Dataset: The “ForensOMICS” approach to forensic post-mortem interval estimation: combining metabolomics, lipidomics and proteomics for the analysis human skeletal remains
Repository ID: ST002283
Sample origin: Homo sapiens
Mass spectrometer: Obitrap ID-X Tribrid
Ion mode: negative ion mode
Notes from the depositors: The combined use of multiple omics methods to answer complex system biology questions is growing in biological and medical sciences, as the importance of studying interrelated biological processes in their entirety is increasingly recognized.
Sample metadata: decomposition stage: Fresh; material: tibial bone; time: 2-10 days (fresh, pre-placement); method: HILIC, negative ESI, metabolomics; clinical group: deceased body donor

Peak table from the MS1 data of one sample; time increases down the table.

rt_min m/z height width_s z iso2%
2.56 707.470 5.0e4 5 - -
2.56 559.305 5.0e4 6 - -
2.56 498.305 4.9e4 6 - -
2.56 804.521 4.9e4 4 - -
2.56 686.428 4.8e4 20 1 -
2.56 502.269 4.8e4 5 - -
2.56 537.378 4.8e4 4 - -
2.56 371.238 4.6e4 4 - -
2.56 848.998 4.3e4 4 - -
2.56 381.335 4.2e4 8 - -
2.56 407.314 3.2e4 10 - -
2.56 358.150 3.0e4 13 - -
2.56 393.185 2.9e4 4 - -
2.56 575.466 2.9e4 7 - -
2.57 437.266 1.5e5 5 1 -
2.57 730.436 1.4e5 25 - -
2.57 592.321 1.4e5 5 1 -
2.57 398.130 1.4e5 6 1 43
2.57 528.342 1.3e5 4 1 -
2.57 420.321 1.3e5 16 - -
2.57 387.285 1.3e5 5 - -
2.57 451.309 1.2e5 18 - -
2.57 433.330 1.1e5 7 1 -
2.57 527.288 1.1e5 12 1 -
2.57 455.248 1.1e5 8 - -
2.57 397.087 1.1e5 10 1 -
2.57 650.607 1.1e5 4 1 -
2.57 392.279 1.0e5 4 1 -
2.57 763.574 9.6e4 15 - -
2.57 505.334 9.1e4 5 1 -
2.57 642.394 8.1e4 4 1 -
2.57 613.151 7.9e4 8 - -
2.57 477.156 7.6e4 7 1 48
2.57 622.416 7.5e4 4 - -
2.57 772.483 7.4e4 24 - -
2.57 409.189 7.4e4 7 - -
2.57 365.130 6.0e4 5 - -
2.57 506.358 5.8e4 6 - -
2.57 684.423 5.7e4 11 - -
2.57 660.308 5.6e4 5 - -
2.57 689.516 5.5e4 5 - -
2.57 409.342 5.4e4 6 - -
2.57 476.157 4.9e4 5 - -
2.57 612.298 4.8e4 5 - -
2.57 610.416 4.7e4 4 - -
2.57 406.344 4.6e4 5 - -
2.57 471.157 4.6e4 7 - -
2.57 719.469 4.6e4 7 - -
2.57 700.623 4.3e4 2 - -
2.57 586.358 4.2e4 11 - -
2.57 749.125 4.1e4 8 - -
2.57 437.307 4.0e4 4 - -
2.57 375.209 4.0e4 8 - -
2.57 587.269 3.9e4 3 - -
2.57 567.373 3.7e4 7 - -
2.57 622.331 3.7e4 7 - -
2.57 595.492 3.6e4 8 - -
2.57 474.332 3.6e4 5 - -
2.57 607.383 3.6e4 7 - -
2.57 718.364 3.6e4 18 - -
2.57 451.341 3.5e4 14 - -
2.57 382.331 3.2e4 5 - -
2.57 806.536 3.1e4 7 - -
2.57 409.240 2.9e4 9 - -
2.57 655.532 2.9e4 5 - -
2.57 765.575 2.9e4 5 - -
2.58 639.500 1.4e5 5 1 -
2.58 581.453 1.4e5 5 1 -
2.58 1115.034 1.1e5 5 - -
2.58 415.206 1.1e5 5 - -
2.58 681.138 8.7e4 7 - -
2.58 370.242 7.8e4 11 - -
2.58 511.362 7.4e4 8 1 -
2.58 649.438 6.3e4 5 - -
2.58 536.197 6.2e4 23 - -
2.58 653.552 5.9e4 5 1 -
2.58 474.156 5.3e4 8 - -
2.58 572.342 4.9e4 15 - -
2.58 589.445 4.6e4 10 - -
2.58 709.486 4.3e4 9 - -
2.58 359.261 4.3e4 7 - -
2.58 648.432 4.2e4 6 - -
2.58 925.768 4.0e4 3 - -
2.58 370.295 3.9e4 10 - -
2.58 748.646 3.8e4 4 - -
2.58 519.389 3.8e4 10 - -
2.58 579.411 3.6e4 4 - -
2.58 473.155 3.5e4 5 - -
2.58 755.142 3.3e4 8 - -
2.58 817.112 3.2e4 4 - -
2.58 823.130 3.1e4 6 - -
2.58 410.290 3.1e4 9 - -
2.59 545.164 9.2e4 7 1 -
2.59 468.307 6.3e4 5 - -
2.59 778.545 4.7e4 5 1 -
2.59 434.302 4.6e4 5 - -
2.59 636.432 4.5e4 6 - -
2.59 551.181 4.4e4 4 - -
2.59 433.363 3.9e4 4 - -
2.59 619.167 3.6e4 7 - -
